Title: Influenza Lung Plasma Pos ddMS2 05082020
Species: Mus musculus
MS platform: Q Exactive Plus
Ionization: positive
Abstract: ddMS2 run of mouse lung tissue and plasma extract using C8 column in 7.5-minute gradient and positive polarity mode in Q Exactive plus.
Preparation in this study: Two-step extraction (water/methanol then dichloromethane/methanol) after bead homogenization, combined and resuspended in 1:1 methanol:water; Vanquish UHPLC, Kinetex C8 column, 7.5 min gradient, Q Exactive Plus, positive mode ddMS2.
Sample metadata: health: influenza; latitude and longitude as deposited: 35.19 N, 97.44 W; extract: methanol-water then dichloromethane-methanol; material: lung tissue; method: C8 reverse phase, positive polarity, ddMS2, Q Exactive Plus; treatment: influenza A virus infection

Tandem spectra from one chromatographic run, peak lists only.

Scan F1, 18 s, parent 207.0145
moz 104.1076, RelativeIntensity 999
moz 207.0147, RelativeIntensity 472
moz 80.9486, RelativeIntensity 274
moz 146.9821, RelativeIntensity 52
moz 184.0131, RelativeIntensity 41
moz 62.9826, RelativeIntensity 36
moz 147.9857, RelativeIntensity 36
moz 122.9249, RelativeIntensity 26
moz 87.1003, RelativeIntensity 26
moz 60.0817, RelativeIntensity 24
moz 142.0782, RelativeIntensity 20

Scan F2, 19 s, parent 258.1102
moz 104.1076, RelativeIntensity 999
moz 258.1105, RelativeIntensity 290
moz 125.0003, RelativeIntensity 227
moz 86.0971, RelativeIntensity 166
moz 184.0738, RelativeIntensity 105
moz 60.0816, RelativeIntensity 71
moz 98.9848, RelativeIntensity 26
moz 199.9912, RelativeIntensity 21

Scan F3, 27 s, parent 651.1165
moz 112.0511, RelativeIntensity 999
moz 651.1140, RelativeIntensity 784
moz 522.0731, RelativeIntensity 465
moz 288.0385, RelativeIntensity 366
moz 500.0471, RelativeIntensity 305
moz 306.0491, RelativeIntensity 276
moz 162.0665, RelativeIntensity 274
moz 176.9948, RelativeIntensity 118
moz 152.0576, RelativeIntensity 117
moz 378.0174, RelativeIntensity 103
moz 344.0226, RelativeIntensity 85
moz 178.0615, RelativeIntensity 75
moz 633.1031, RelativeIntensity 74
moz 393.0286, RelativeIntensity 73

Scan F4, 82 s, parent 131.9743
moz 86.0971, RelativeIntensity 999
moz 122.0196, RelativeIntensity 384
moz 99.0038, RelativeIntensity 242
moz 90.9038, RelativeIntensity 122
moz 90.0556, RelativeIntensity 48
moz 69.0707, RelativeIntensity 44
moz 97.0082, RelativeIntensity 38
moz 86.0065, RelativeIntensity 21
moz 80.9935, RelativeIntensity 20

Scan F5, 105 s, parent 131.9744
moz 86.0971, RelativeIntensity 999
moz 122.0197, RelativeIntensity 461
moz 99.0039, RelativeIntensity 284
moz 90.9040, RelativeIntensity 133
moz 97.0083, RelativeIntensity 57
moz 69.0707, RelativeIntensity 47
moz 78.9978, RelativeIntensity 31
moz 90.0557, RelativeIntensity 30
moz 80.9934, RelativeIntensity 21
moz 84.0451, RelativeIntensity 20

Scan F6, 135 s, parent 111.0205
moz 88.0049, RelativeIntensity 999
moz 97.0101, RelativeIntensity 595
moz 69.0707, RelativeIntensity 35
moz 78.9994, RelativeIntensity 35
moz 56.9656, RelativeIntensity 35
moz 106.0154, RelativeIntensity 32
moz 55.0551, RelativeIntensity 27
moz 93.0705, RelativeIntensity 22
moz 111.0207, RelativeIntensity 22

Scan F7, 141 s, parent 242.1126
moz 127.0127, RelativeIntensity 999
moz 242.1124, RelativeIntensity 828
moz 211.0703, RelativeIntensity 453
moz 143.0074, RelativeIntensity 389
moz 193.0592, RelativeIntensity 214
moz 165.0281, RelativeIntensity 86
moz 128.0708, RelativeIntensity 77
moz 207.1393, RelativeIntensity 72
moz 179.0435, RelativeIntensity 70
moz 115.0128, RelativeIntensity 64
moz 69.9486, RelativeIntensity 56
moz 153.0282, RelativeIntensity 54
moz 189.1282, RelativeIntensity 49
moz 142.0779, RelativeIntensity 44

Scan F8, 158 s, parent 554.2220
moz 278.1291, RelativeIntensity 999
moz 200.0824, RelativeIntensity 237
moz 173.0714, RelativeIntensity 78
moz 132.0448, RelativeIntensity 50
moz 536.2389, RelativeIntensity 28
moz 146.0605, RelativeIntensity 25
moz 133.0526, RelativeIntensity 21
moz 500.2175, RelativeIntensity 21

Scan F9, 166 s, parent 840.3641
moz 616.1773, RelativeIntensity 999
moz 557.1644, RelativeIntensity 524
moz 498.1511, RelativeIntensity 458
moz 497.1431, RelativeIntensity 132
moz 483.1278, RelativeIntensity 64
moz 61.9076, RelativeIntensity 28

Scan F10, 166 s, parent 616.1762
moz 616.1770, RelativeIntensity 999
moz 557.1641, RelativeIntensity 811
moz 498.1509, RelativeIntensity 550
moz 497.1431, RelativeIntensity 348
moz 483.1275, RelativeIntensity 133
moz 61.9076, RelativeIntensity 44
moz 482.1198, RelativeIntensity 35
moz 468.1042, RelativeIntensity 35

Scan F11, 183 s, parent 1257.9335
moz 184.0737, RelativeIntensity 999
moz 734.5698, RelativeIntensity 262
moz 125.0002, RelativeIntensity 199
moz 524.3721, RelativeIntensity 172
moz 104.1075, RelativeIntensity 169
moz 1257.9374, RelativeIntensity 139
moz 98.9847, RelativeIntensity 43

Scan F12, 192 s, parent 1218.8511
moz 184.0737, RelativeIntensity 999
moz 734.5698, RelativeIntensity 285
moz 86.0970, RelativeIntensity 226
moz 125.0002, RelativeIntensity 176
moz 98.9847, RelativeIntensity 29

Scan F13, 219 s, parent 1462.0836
moz 184.0738, RelativeIntensity 999
moz 125.0002, RelativeIntensity 207
moz 734.5699, RelativeIntensity 182
moz 728.5229, RelativeIntensity 166
moz 1462.0875, RelativeIntensity 165
moz 104.1075, RelativeIntensity 24

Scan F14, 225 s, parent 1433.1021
moz 184.0738, RelativeIntensity 999
moz 125.0003, RelativeIntensity 202
moz 730.5387, RelativeIntensity 113
moz 1433.1060, RelativeIntensity 77
moz 703.5756, RelativeIntensity 75
moz 98.9847, RelativeIntensity 45
moz 104.1076, RelativeIntensity 24
moz 913.6052, RelativeIntensity 23

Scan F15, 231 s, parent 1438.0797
moz 184.0735, RelativeIntensity 999
moz 125.0001, RelativeIntensity 206
moz 1438.0848, RelativeIntensity 149
moz 732.5535, RelativeIntensity 136
moz 706.5374, RelativeIntensity 136
moz 104.1075, RelativeIntensity 23

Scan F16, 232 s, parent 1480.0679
moz 184.0738, RelativeIntensity 999
moz 732.5543, RelativeIntensity 280
moz 125.0002, RelativeIntensity 182
moz 104.1076, RelativeIntensity 21

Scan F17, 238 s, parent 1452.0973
moz 184.0738, RelativeIntensity 999
moz 125.0003, RelativeIntensity 208
moz 732.5544, RelativeIntensity 84
moz 733.5581, RelativeIntensity 81
moz 185.0774, RelativeIntensity 79
moz 720.5552, RelativeIntensity 77
moz 721.5584, RelativeIntensity 70
moz 104.1075, RelativeIntensity 21

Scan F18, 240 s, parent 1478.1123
moz 184.0738, RelativeIntensity 999
moz 125.0003, RelativeIntensity 226
moz 1478.1226, RelativeIntensity 199
moz 732.5547, RelativeIntensity 88
moz 758.5698, RelativeIntensity 79
moz 746.5710, RelativeIntensity 77
moz 720.5555, RelativeIntensity 68
moz 104.1075, RelativeIntensity 23

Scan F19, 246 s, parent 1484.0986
moz 184.0738, RelativeIntensity 999
moz 125.0002, RelativeIntensity 191
moz 734.5692, RelativeIntensity 149
moz 760.5858, RelativeIntensity 55
moz 732.5543, RelativeIntensity 53
moz 185.0773, RelativeIntensity 49
moz 735.5741, RelativeIntensity 35
moz 736.5729, RelativeIntensity 21

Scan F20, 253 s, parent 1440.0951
moz 184.0738, RelativeIntensity 999
moz 125.0002, RelativeIntensity 250
moz 1440.1011, RelativeIntensity 195
moz 734.5696, RelativeIntensity 145
moz 706.5378, RelativeIntensity 130
moz 104.1075, RelativeIntensity 24

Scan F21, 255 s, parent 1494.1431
moz 184.0735, RelativeIntensity 999
moz 125.0001, RelativeIntensity 222
moz 1494.1465, RelativeIntensity 193
moz 760.5838, RelativeIntensity 149
moz 734.5691, RelativeIntensity 147
moz 185.0770, RelativeIntensity 25
moz 104.1075, RelativeIntensity 23

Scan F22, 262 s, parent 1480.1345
moz 184.0738, RelativeIntensity 999
moz 125.0002, RelativeIntensity 199
moz 1480.1436, RelativeIntensity 148
moz 734.5702, RelativeIntensity 66
moz 746.5754, RelativeIntensity 50
moz 185.0773, RelativeIntensity 43
moz 732.5540, RelativeIntensity 41
moz 760.5826, RelativeIntensity 37
moz 720.5583, RelativeIntensity 29
moz 104.1077, RelativeIntensity 21

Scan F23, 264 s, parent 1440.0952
moz 184.0738, RelativeIntensity 999
moz 125.0002, RelativeIntensity 225
moz 1440.1018, RelativeIntensity 208
moz 706.5376, RelativeIntensity 159
moz 734.5696, RelativeIntensity 151
moz 104.1075, RelativeIntensity 24
moz 185.0773, RelativeIntensity 21

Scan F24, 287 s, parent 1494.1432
moz 184.0736, RelativeIntensity 999
moz 1494.1460, RelativeIntensity 224
moz 125.0001, RelativeIntensity 200
moz 760.5836, RelativeIntensity 145
moz 734.5690, RelativeIntensity 144
moz 185.0771, RelativeIntensity 32
moz 104.1075, RelativeIntensity 22

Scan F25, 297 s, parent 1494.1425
moz 184.0735, RelativeIntensity 999
moz 1494.1454, RelativeIntensity 274
moz 125.0001, RelativeIntensity 207
moz 760.5835, RelativeIntensity 174
moz 734.5687, RelativeIntensity 169
moz 185.0771, RelativeIntensity 33
moz 104.1075, RelativeIntensity 20

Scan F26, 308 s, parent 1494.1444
moz 184.0737, RelativeIntensity 999
moz 125.0002, RelativeIntensity 225
moz 1494.1469, RelativeIntensity 215
moz 734.5696, RelativeIntensity 140
moz 760.5840, RelativeIntensity 137
moz 185.0773, RelativeIntensity 30
moz 104.1076, RelativeIntensity 21

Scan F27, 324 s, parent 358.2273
moz 358.2285, RelativeIntensity 999
moz 342.1967, RelativeIntensity 270
moz 184.0740, RelativeIntensity 105
moz 264.2679, RelativeIntensity 39
moz 86.0973, RelativeIntensity 37
moz 343.2047, RelativeIntensity 34
moz 265.2723, RelativeIntensity 29
moz 134.0958, RelativeIntensity 19
moz 237.1408, RelativeIntensity 18
moz 167.8832, RelativeIntensity 17
moz 346.1645, RelativeIntensity 17
moz 125.0001, RelativeIntensity 17

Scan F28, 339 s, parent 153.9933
moz 113.0172, RelativeIntensity 999
moz 90.0014, RelativeIntensity 835
moz 101.0117, RelativeIntensity 525
moz 112.0185, RelativeIntensity 398
moz 89.0026, RelativeIntensity 369
moz 99.0066, RelativeIntensity 343
moz 119.9576, RelativeIntensity 240
moz 71.9410, RelativeIntensity 186
moz 98.0079, RelativeIntensity 172
moz 112.9673, RelativeIntensity 159
moz 117.9600, RelativeIntensity 153
moz 137.9679, RelativeIntensity 114
moz 110.0168, RelativeIntensity 82
moz 80.9960, RelativeIntensity 75

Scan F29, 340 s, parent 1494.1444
moz 184.0737, RelativeIntensity 999
moz 1494.1486, RelativeIntensity 220
moz 125.0002, RelativeIntensity 204
moz 760.5842, RelativeIntensity 168
moz 734.5701, RelativeIntensity 164
moz 104.1076, RelativeIntensity 24

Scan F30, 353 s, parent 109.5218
moz 87.0047, RelativeIntensity 999
moz 77.9994, RelativeIntensity 146
moz 96.0100, RelativeIntensity 107
moz 86.0071, RelativeIntensity 43
moz 98.0141, RelativeIntensity 31
moz 72.9378, RelativeIntensity 27
moz 90.9483, RelativeIntensity 24

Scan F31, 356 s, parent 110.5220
moz 87.0048, RelativeIntensity 999
moz 88.0049, RelativeIntensity 370
moz 97.0102, RelativeIntensity 203
moz 77.9995, RelativeIntensity 152
moz 96.0100, RelativeIntensity 107
moz 72.9378, RelativeIntensity 54
moz 99.0144, RelativeIntensity 49
moz 90.9483, RelativeIntensity 26

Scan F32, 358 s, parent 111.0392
moz 88.0049, RelativeIntensity 999
moz 97.0101, RelativeIntensity 545
moz 87.0047, RelativeIntensity 73
moz 99.0141, RelativeIntensity 41
moz 78.9994, RelativeIntensity 36
moz 106.0152, RelativeIntensity 25

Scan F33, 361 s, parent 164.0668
moz 113.9642, RelativeIntensity 999
moz 72.9379, RelativeIntensity 534
moz 100.0250, RelativeIntensity 422
moz 131.9747, RelativeIntensity 320
moz 154.9907, RelativeIntensity 201
moz 90.9484, RelativeIntensity 196
moz 118.0355, RelativeIntensity 125
moz 123.0403, RelativeIntensity 99
moz 146.0604, RelativeIntensity 91
moz 140.9829, RelativeIntensity 74
moz 82.0147, RelativeIntensity 62
moz 99.9485, RelativeIntensity 59
moz 118.0656, RelativeIntensity 56
moz 164.0704, RelativeIntensity 49

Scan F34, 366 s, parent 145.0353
moz 121.9667, RelativeIntensity 999
moz 62.9299, RelativeIntensity 385
moz 122.0198, RelativeIntensity 275
moz 103.9562, RelativeIntensity 135
moz 99.0448, RelativeIntensity 44
moz 145.0355, RelativeIntensity 40
moz 140.0302, RelativeIntensity 28
moz 97.0083, RelativeIntensity 27
moz 78.9978, RelativeIntensity 20

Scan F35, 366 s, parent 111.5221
moz 88.0049, RelativeIntensity 999
moz 89.0026, RelativeIntensity 600
moz 97.0102, RelativeIntensity 563
moz 98.0079, RelativeIntensity 330
moz 56.9656, RelativeIntensity 57
moz 78.9995, RelativeIntensity 47
moz 60.0452, RelativeIntensity 36
moz 70.9425, RelativeIntensity 34
moz 106.0150, RelativeIntensity 33
moz 100.0141, RelativeIntensity 31
moz 57.9356, RelativeIntensity 30

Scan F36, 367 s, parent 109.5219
moz 87.0047, RelativeIntensity 999
moz 77.9995, RelativeIntensity 140
moz 96.0099, RelativeIntensity 122
moz 86.0071, RelativeIntensity 46
moz 72.9378, RelativeIntensity 31

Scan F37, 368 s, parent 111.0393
moz 88.0049, RelativeIntensity 999
moz 97.0102, RelativeIntensity 569
moz 87.0048, RelativeIntensity 117
moz 56.9657, RelativeIntensity 52
moz 78.9995, RelativeIntensity 51
moz 99.0142, RelativeIntensity 46
moz 106.0153, RelativeIntensity 30
moz 60.0454, RelativeIntensity 27
moz 96.0099, RelativeIntensity 21

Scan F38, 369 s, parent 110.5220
moz 87.0047, RelativeIntensity 999
moz 88.0048, RelativeIntensity 211
moz 77.9995, RelativeIntensity 139
moz 97.0101, RelativeIntensity 104
moz 96.0100, RelativeIntensity 101
moz 72.9379, RelativeIntensity 50
moz 99.0142, RelativeIntensity 36
moz 90.9483, RelativeIntensity 29

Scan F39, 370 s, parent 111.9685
moz 89.0026, RelativeIntensity 999
moz 98.0079, RelativeIntensity 555
moz 88.0049, RelativeIntensity 73
moz 70.9426, RelativeIntensity 61
moz 97.0103, RelativeIntensity 45
moz 79.9973, RelativeIntensity 34
moz 107.0130, RelativeIntensity 33
moz 77.0135, RelativeIntensity 22

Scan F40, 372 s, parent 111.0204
moz 88.0049, RelativeIntensity 999
moz 97.0101, RelativeIntensity 503
moz 87.0048, RelativeIntensity 188
moz 78.9995, RelativeIntensity 47
moz 56.9656, RelativeIntensity 47
moz 99.0144, RelativeIntensity 38
moz 60.0453, RelativeIntensity 31
moz 106.0154, RelativeIntensity 27
moz 96.0099, RelativeIntensity 23
moz 111.0206, RelativeIntensity 22

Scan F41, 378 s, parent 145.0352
moz 121.9666, RelativeIntensity 999
moz 122.0197, RelativeIntensity 832
moz 62.9299, RelativeIntensity 385
moz 103.9561, RelativeIntensity 116
moz 99.0447, RelativeIntensity 97
moz 97.0083, RelativeIntensity 69
moz 145.0360, RelativeIntensity 65
moz 140.0301, RelativeIntensity 58
moz 78.9978, RelativeIntensity 46
moz 60.9874, RelativeIntensity 35
moz 104.0095, RelativeIntensity 34
moz 127.0395, RelativeIntensity 25
moz 71.0499, RelativeIntensity 22

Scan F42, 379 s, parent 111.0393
moz 88.0049, RelativeIntensity 999
moz 97.0101, RelativeIntensity 517
moz 87.0047, RelativeIntensity 127
moz 56.9657, RelativeIntensity 46
moz 78.9995, RelativeIntensity 41
moz 60.0452, RelativeIntensity 34
moz 99.0139, RelativeIntensity 27
moz 106.0156, RelativeIntensity 27

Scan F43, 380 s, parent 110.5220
moz 87.0047, RelativeIntensity 999
moz 88.0048, RelativeIntensity 194
moz 77.9995, RelativeIntensity 130
moz 96.0099, RelativeIntensity 103
moz 97.0101, RelativeIntensity 98
moz 72.9378, RelativeIntensity 46
moz 90.9483, RelativeIntensity 26

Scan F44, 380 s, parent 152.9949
moz 111.9689, RelativeIntensity 999
moz 70.9426, RelativeIntensity 822
moz 129.9793, RelativeIntensity 248
moz 88.9530, RelativeIntensity 185
moz 83.0499, RelativeIntensity 118
moz 152.9952, RelativeIntensity 59
moz 79.0551, RelativeIntensity 49
moz 93.0704, RelativeIntensity 36
moz 55.0551, RelativeIntensity 27
moz 89.0026, RelativeIntensity 26
moz 110.0357, RelativeIntensity 23
moz 67.0550, RelativeIntensity 23
moz 69.0706, RelativeIntensity 21
moz 81.0706, RelativeIntensity 21

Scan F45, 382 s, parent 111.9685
moz 89.0026, RelativeIntensity 999
moz 98.0079, RelativeIntensity 631
moz 70.9426, RelativeIntensity 122
moz 88.0048, RelativeIntensity 68
moz 97.0101, RelativeIntensity 51
moz 88.9530, RelativeIntensity 49
moz 107.0130, RelativeIntensity 42
moz 79.9971, RelativeIntensity 37
moz 111.9688, RelativeIntensity 26

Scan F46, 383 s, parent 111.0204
moz 88.0049, RelativeIntensity 999
moz 97.0102, RelativeIntensity 573
moz 87.0048, RelativeIntensity 191
moz 78.9995, RelativeIntensity 42
moz 56.9657, RelativeIntensity 36
moz 99.0142, RelativeIntensity 27
moz 77.9995, RelativeIntensity 21
moz 106.0152, RelativeIntensity 21

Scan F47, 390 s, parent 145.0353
moz 121.9667, RelativeIntensity 999
moz 122.0197, RelativeIntensity 842
moz 62.9299, RelativeIntensity 386
moz 103.9562, RelativeIntensity 126
moz 99.0447, RelativeIntensity 120
moz 97.0084, RelativeIntensity 74
moz 78.9979, RelativeIntensity 44
moz 104.0094, RelativeIntensity 36
moz 140.0301, RelativeIntensity 34
moz 71.0500, RelativeIntensity 34
moz 145.0364, RelativeIntensity 30
moz 84.9605, RelativeIntensity 28
moz 127.0394, RelativeIntensity 26
moz 60.9874, RelativeIntensity 25

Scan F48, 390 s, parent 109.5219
moz 87.0047, RelativeIntensity 999
moz 77.9995, RelativeIntensity 136
moz 96.0100, RelativeIntensity 113
moz 86.0071, RelativeIntensity 55
moz 72.9378, RelativeIntensity 31

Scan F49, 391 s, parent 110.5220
moz 87.0047, RelativeIntensity 999
moz 88.0049, RelativeIntensity 254
moz 97.0101, RelativeIntensity 143
moz 77.9995, RelativeIntensity 128
moz 96.0099, RelativeIntensity 108
moz 72.9379, RelativeIntensity 48
moz 90.9483, RelativeIntensity 30

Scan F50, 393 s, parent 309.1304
moz 309.1311, RelativeIntensity 999
moz 257.8776, RelativeIntensity 146
moz 59.9312, RelativeIntensity 131
moz 113.9643, RelativeIntensity 120
moz 285.8719, RelativeIntensity 100
moz 71.0143, RelativeIntensity 93
moz 84.9603, RelativeIntensity 83
moz 141.9589, RelativeIntensity 69
moz 159.9702, RelativeIntensity 57
moz 201.8868, RelativeIntensity 52
moz 222.8647, RelativeIntensity 34
moz 108.9109, RelativeIntensity 32

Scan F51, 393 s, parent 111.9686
moz 89.0026, RelativeIntensity 999
moz 98.0079, RelativeIntensity 615
moz 70.9426, RelativeIntensity 241
moz 88.9530, RelativeIntensity 81
moz 88.0049, RelativeIntensity 71
moz 107.0133, RelativeIntensity 43
moz 97.0101, RelativeIntensity 39
moz 111.9689, RelativeIntensity 38
moz 79.9974, RelativeIntensity 37

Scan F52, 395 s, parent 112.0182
moz 89.0026, RelativeIntensity 999
moz 98.0079, RelativeIntensity 585
moz 70.9426, RelativeIntensity 267
moz 88.9531, RelativeIntensity 79
moz 88.0050, RelativeIntensity 54
moz 79.9973, RelativeIntensity 38
moz 107.0131, RelativeIntensity 36
moz 97.0102, RelativeIntensity 36

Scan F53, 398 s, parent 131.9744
moz 86.0971, RelativeIntensity 999
moz 122.0197, RelativeIntensity 688
moz 90.9039, RelativeIntensity 524
moz 99.0040, RelativeIntensity 446
moz 72.9379, RelativeIntensity 96
moz 80.9936, RelativeIntensity 70
moz 97.0082, RelativeIntensity 61
moz 71.0115, RelativeIntensity 56
moz 113.9644, RelativeIntensity 42
moz 108.9515, RelativeIntensity 36
moz 108.9144, RelativeIntensity 34
moz 69.0707, RelativeIntensity 33
moz 90.9414, RelativeIntensity 30
moz 78.9979, RelativeIntensity 29

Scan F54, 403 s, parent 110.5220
moz 87.0047, RelativeIntensity 999
moz 88.0048, RelativeIntensity 308
moz 97.0101, RelativeIntensity 163
moz 77.9995, RelativeIntensity 133
moz 96.0100, RelativeIntensity 102
moz 72.9378, RelativeIntensity 45
moz 90.9483, RelativeIntensity 34

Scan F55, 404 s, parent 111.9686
moz 89.0026, RelativeIntensity 999
moz 98.0079, RelativeIntensity 582
moz 70.9426, RelativeIntensity 320
moz 88.9530, RelativeIntensity 122
moz 88.0049, RelativeIntensity 76
moz 97.0102, RelativeIntensity 57
moz 111.9689, RelativeIntensity 56
moz 79.9972, RelativeIntensity 32
moz 107.0132, RelativeIntensity 28

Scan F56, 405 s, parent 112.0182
moz 89.0026, RelativeIntensity 999
moz 98.0079, RelativeIntensity 613
moz 70.9426, RelativeIntensity 351
moz 88.9530, RelativeIntensity 158
moz 88.0049, RelativeIntensity 59
moz 79.9971, RelativeIntensity 35
moz 97.0101, RelativeIntensity 35
moz 107.0129, RelativeIntensity 29
moz 106.9635, RelativeIntensity 21

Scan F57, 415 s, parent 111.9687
moz 89.0026, RelativeIntensity 999
moz 98.0079, RelativeIntensity 649
moz 70.9426, RelativeIntensity 436
moz 88.9530, RelativeIntensity 170
moz 88.0050, RelativeIntensity 85
moz 111.9689, RelativeIntensity 69
moz 97.0101, RelativeIntensity 36
moz 95.0246, RelativeIntensity 35
moz 79.9971, RelativeIntensity 35
moz 107.0129, RelativeIntensity 33
moz 106.9636, RelativeIntensity 23
moz 84.0814, RelativeIntensity 22

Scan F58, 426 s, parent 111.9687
moz 89.0026, RelativeIntensity 999
moz 98.0079, RelativeIntensity 587
moz 70.9426, RelativeIntensity 392
moz 88.9531, RelativeIntensity 164
moz 88.0049, RelativeIntensity 75
moz 111.9690, RelativeIntensity 57
moz 97.0102, RelativeIntensity 56
moz 107.0132, RelativeIntensity 36
moz 79.9971, RelativeIntensity 34
moz 84.0815, RelativeIntensity 30
moz 95.0244, RelativeIntensity 25
moz 56.9657, RelativeIntensity 24
moz 84.0452, RelativeIntensity 23
moz 106.9635, RelativeIntensity 21

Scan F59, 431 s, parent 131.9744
moz 86.0971, RelativeIntensity 999
moz 122.0197, RelativeIntensity 993
moz 90.9039, RelativeIntensity 824
moz 99.0039, RelativeIntensity 570
moz 108.9144, RelativeIntensity 106
moz 97.0082, RelativeIntensity 89
moz 80.9934, RelativeIntensity 47
moz 69.0707, RelativeIntensity 44
moz 78.9977, RelativeIntensity 32
moz 104.0090, RelativeIntensity 31
moz 90.0555, RelativeIntensity 27

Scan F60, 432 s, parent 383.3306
moz 383.3302, RelativeIntensity 999
moz 81.0707, RelativeIntensity 395
moz 95.0863, RelativeIntensity 239
moz 109.1014, RelativeIntensity 140
moz 135.1171, RelativeIntensity 125
moz 107.0498, RelativeIntensity 108
moz 67.0552, RelativeIntensity 106
moz 57.0707, RelativeIntensity 102
moz 105.0705, RelativeIntensity 101
moz 70.9453, RelativeIntensity 95
moz 83.0863, RelativeIntensity 90
moz 93.0705, RelativeIntensity 88
moz 69.0705, RelativeIntensity 83
moz 175.1128, RelativeIntensity 81

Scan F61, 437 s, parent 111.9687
moz 89.0027, RelativeIntensity 999
moz 98.0079, RelativeIntensity 678
moz 70.9426, RelativeIntensity 402
moz 88.9531, RelativeIntensity 221
moz 88.0049, RelativeIntensity 89
moz 111.9689, RelativeIntensity 66
moz 97.0101, RelativeIntensity 45
moz 84.0814, RelativeIntensity 39
moz 107.0129, RelativeIntensity 37
moz 79.9972, RelativeIntensity 31
moz 106.9635, RelativeIntensity 31
moz 95.0247, RelativeIntensity 30
moz 84.0451, RelativeIntensity 25
moz 68.0503, RelativeIntensity 23

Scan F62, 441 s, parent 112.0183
moz 89.0026, RelativeIntensity 999
moz 98.0079, RelativeIntensity 641
moz 70.9426, RelativeIntensity 355
moz 88.9530, RelativeIntensity 192
moz 88.0048, RelativeIntensity 74
moz 95.0245, RelativeIntensity 38
moz 107.0129, RelativeIntensity 36
moz 84.0814, RelativeIntensity 34
moz 106.9635, RelativeIntensity 32
moz 97.0102, RelativeIntensity 32
moz 68.0503, RelativeIntensity 28
moz 79.9973, RelativeIntensity 26
moz 84.0451, RelativeIntensity 20

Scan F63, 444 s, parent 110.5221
moz 87.0047, RelativeIntensity 999
moz 88.0049, RelativeIntensity 401
moz 97.0101, RelativeIntensity 199
moz 77.9995, RelativeIntensity 118
moz 96.0099, RelativeIntensity 102
moz 72.9378, RelativeIntensity 39
moz 90.9483, RelativeIntensity 30
moz 56.9656, RelativeIntensity 25

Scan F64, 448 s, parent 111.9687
moz 89.0027, RelativeIntensity 999
moz 98.0079, RelativeIntensity 603
moz 70.9426, RelativeIntensity 359
moz 88.9531, RelativeIntensity 202
moz 88.0049, RelativeIntensity 75
moz 111.9690, RelativeIntensity 60
moz 84.0815, RelativeIntensity 47
moz 95.0246, RelativeIntensity 35
moz 79.9972, RelativeIntensity 32
moz 97.0101, RelativeIntensity 32
moz 107.0130, RelativeIntensity 31
moz 68.0504, RelativeIntensity 27
moz 56.0504, RelativeIntensity 25
moz 95.0611, RelativeIntensity 24
